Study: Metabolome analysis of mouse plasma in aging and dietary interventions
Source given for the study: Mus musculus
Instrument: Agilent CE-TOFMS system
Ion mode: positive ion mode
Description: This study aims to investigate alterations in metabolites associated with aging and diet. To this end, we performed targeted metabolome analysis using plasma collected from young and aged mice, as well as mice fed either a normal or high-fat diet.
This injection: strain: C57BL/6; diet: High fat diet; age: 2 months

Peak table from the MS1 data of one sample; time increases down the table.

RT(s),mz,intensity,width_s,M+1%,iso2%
2959,68.023,3.9e3,8,-,-
2960,425.213,6.6e3,8,-,-
2960,377.330,3.0e3,31,-,-
2960,183.211,2.6e3,101,-,-
2960,93.050,5.2e3,5,-,-
2960,203.078,2.6e3,20,-,-
2962,151.088,4.2e3,7,-,-
2962,66.253,7.7e3,9,-,-
2962,67.370,2.6e3,7,-,-
2963,68.018,4.0e3,12,-,-
2963,64.980,2.8e3,6,-,-
2964,66.822,3.9e3,11,-,-
2964,107.072,3.8e3,31,-,-
2964,67.162,3.5e3,6,-,-
2965,66.488,5.3e3,5,-,-
2966,55.037,1.1e4,13,-,-
2966,93.054,5.9e3,27,-,-
2966,457.353,2.8e3,9,-,-
2968,116.996,5.8e3,20,-,-
2968,134.997,5.7e3,31,-,-
2968,66.804,3.6e3,5,-,-
2968,135.023,3.0e3,9,-,-
2968,67.209,2.9e3,5,-,-
2969,65.963,9.3e3,7,-,-
2969,425.220,6.8e3,6,-,-
2969,182.033,3.3e3,23,-,-
2970,153.031,6.4e3,11,-,-
2970,66.601,4.8e3,5,-,-
2972,164.984,2.7e3,109,-,-
2973,197.229,2.7e3,41,-,-
2974,66.554,4.9e3,6,-,-
2974,68.022,4.1e3,13,-,-
2975,66.253,7.8e3,9,-,-
2976,67.030,3.5e3,6,-,-
2976,66.969,3.4e3,6,-,-
2976,67.238,2.9e3,7,-,-
2977,65.996,9.1e3,5,-,-
2978,162.990,4.1e3,7,-,-
2978,66.846,3.6e3,4,-,-
2978,297.239,2.8e3,10,-,-
2979,66.181,1.3e4,4,-,-
2980,107.069,4.2e3,17,-,-
2980,67.219,3.0e3,3,-,-
2980,66.418,5.7e3,3,-,-
2980,67.025,3.5e3,9,-,-
2980,97.203,2.6e3,7,-,-
2981,425.213,6.5e3,9,-,-
2982,65.883,1.1e4,7,-,-
2982,162.995,4.1e3,5,-,-
2983,93.050,5.0e3,3,-,-
2983,68.072,2.6e3,9,-,-
2984,55.037,1.0e4,7,-,-
2985,83.150,2.6e3,21,-,-
2986,68.018,4.3e3,14,-,-
2986,162.990,3.5e3,6,-,-
2988,64.017,3.8e3,73,-,-
2990,66.267,7.6e3,4,-,-
2990,425.213,6.6e3,18,-,-
2990,66.667,4.2e3,6,-,-
2992,93.054,5.5e3,18,-,-
2993,93.050,5.1e3,10,-,-
2994,162.995,4.4e3,13,-,-
2994,66.230,8.7e3,23,-,-
2996,66.587,4.8e3,7,-,-
2997,68.072,2.7e3,5,-,-
2998,107.073,3.9e3,13,-,-
3001,66.568,4.9e3,5,-,-
3001,84.962,3.4e3,21,-,-
3002,135.023,3.2e3,12,-,-
3002,87.080,2.7e3,101,-,-
3005,66.160,1.3e4,6,-,-
3005,425.220,7.1e3,7,-,-
3005,162.995,4.3e3,25,-,-
3005,107.069,4.2e3,10,-,-
3005,66.757,4.2e3,4,-,-
3006,66.230,8.4e3,6,-,-
3006,182.033,3.0e3,43,-,-
3006,297.239,2.6e3,9,-,-
3008,66.502,5.3e3,13,-,-
3009,93.052,5.5e3,16,-,-
3009,107.072,3.9e3,25,-,-
3009,67.021,3.4e3,7,-,-
3010,84.959,2.7e3,9,-,-
3010,182.038,2.6e3,5,-,-
3010,135.027,3.1e3,7,-,-
3012,66.399,6.0e3,3,-,-
3012,68.023,4.0e3,6,-,-
3012,197.224,2.7e3,17,-,-
3013,67.295,2.8e3,3,-,-
3016,153.031,6.8e3,43,-,-
3016,135.023,2.7e3,6,-,-
3017,64.980,2.7e3,10,-,-
3018,66.206,1.0e4,6,-,-
3019,67.200,3.2e3,6,-,-
3022,66.559,5.2e3,9,-,-
3022,93.089,4.9e3,43,-,-
3022,66.766,3.8e3,7,-,-
3022,83.149,2.6e3,43,-,-
3024,377.330,3.2e3,67,-,-
3025,135.027,3.1e3,10,-,-
3026,93.054,5.2e3,11,-,-
3027,66.249,7.7e3,7,-,-
3027,297.245,2.9e3,9,-,-
3028,182.038,2.6e3,7,-,-
3029,66.343,6.5e3,5,-,-
3029,66.719,4.2e3,5,-,-
3029,66.823,3.6e3,18,-,-
3029,182.033,2.8e3,16,-,-
3030,55.037,1.1e4,6,-,-
3030,162.991,4.4e3,7,-,-
3032,66.502,5.3e3,4,-,-
3034,162.995,4.8e3,55,-,-
3034,135.027,3.1e3,5,-,-
3034,67.026,3.3e3,13,-,-
3036,93.052,5.3e3,22,-,-
3038,425.219,6.9e3,10,-,-
3038,66.964,3.3e3,7,-,-
3038,67.242,2.9e3,5,-,-
3039,64.019,3.6e3,5,-,-
3040,66.230,8.7e3,7,-,-
3040,107.073,3.9e3,27,-,-
3042,65.981,9.2e3,7,-,-
3042,67.389,2.6e3,5,-,-
3042,66.507,5.4e3,10,-,-
3042,297.245,2.7e3,17,-,-
3043,153.031,7.0e3,57,-,-
3043,93.090,5.0e3,19,-,-
3043,203.078,2.7e3,81,-,-
3044,66.390,6.1e3,6,-,-
3044,182.033,2.8e3,5,-,-
3045,97.172,4.0e3,45,-,-
3045,135.027,2.8e3,14,-,-
3046,425.213,6.4e3,7,-,-
3046,65.944,9.6e3,13,-,-
3047,116.996,5.4e3,11,-,-
3047,162.991,4.4e3,6,-,-
3048,64.976,2.8e3,7,-,-
3048,67.299,2.8e3,9,-,-
3051,55.037,1.1e4,7,-,-
3052,425.220,6.8e3,13,-,-
3052,66.728,4.1e3,13,-,-
3052,66.408,5.9e3,4,-,-
3056,153.035,5.8e3,7,-,-
3056,67.162,3.5e3,6,-,-
3056,64.980,2.7e3,6,-,-
3058,66.390,6.3e3,7,-,-
3059,66.319,7.0e3,7,-,-
3062,84.962,3.0e3,49,-,-
3062,64.017,3.5e3,39,-,-
3063,66.719,4.1e3,8,-,-
3066,66.653,4.5e3,11,-,-
3066,66.582,4.8e3,6,-,-
3066,107.073,3.6e3,10,-,-
3066,66.921,3.5e3,5,-,-
3066,66.893,3.5e3,5,-,-
3068,55.037,1.0e4,9,-,-
3069,425.213,6.7e3,9,-,-
3071,107.069,4.0e3,18,-,-
3072,385.291,2.7e3,19,-,-
3072,182.038,2.7e3,7,-,-
3073,297.239,2.7e3,13,-,-
3074,66.352,6.3e3,9,-,-
3074,93.054,5.6e3,16,-,-
3074,65.996,9.2e3,7,-,-
3074,425.220,6.5e3,10,-,-
3074,151.095,4.5e3,255,-,-
3075,93.089,5.0e3,55,-,-
3075,66.917,3.2e3,3,-,-
3077,65.940,9.6e3,5,-,-
3078,65.921,9.7e3,7,-,-
3078,116.996,5.4e3,10,-,-
3078,68.017,4.3e3,15,-,-
3078,66.799,3.7e3,4,-,-
3078,135.027,3.2e3,27,-,-
3080,162.990,4.2e3,7,-,-
3080,297.245,2.8e3,18,-,-
3080,67.295,2.7e3,7,-,-
3080,153.035,5.6e3,5,-,-
3081,66.253,7.9e3,9,-,-
3081,66.437,5.6e3,7,-,-
3081,107.073,3.9e3,18,-,-
3081,83.149,2.6e3,13,-,-
3082,66.160,1.3e4,11,-,-
3082,93.053,5.3e3,25,-,-
3083,66.662,4.4e3,6,-,-
3083,64.016,3.3e3,9,-,-
3084,55.037,1.0e4,5,-,-
3086,67.025,3.2e3,5,-,-
3088,83.149,2.7e3,38,-,-
3091,425.213,6.8e3,19,-,-
3092,66.587,4.8e3,6,-,-
3096,68.999,5.2e3,20,-,-
3096,66.747,3.9e3,4,-,-
3097,55.037,1.0e4,7,-,-
3097,66.253,7.9e3,6,-,-
3097,66.427,5.8e3,5,-,-
3098,66.870,3.4e3,9,-,-
3098,67.021,3.4e3,13,-,-
3099,107.073,3.5e3,7,-,-
3101,93.050,4.8e3,6,-,-
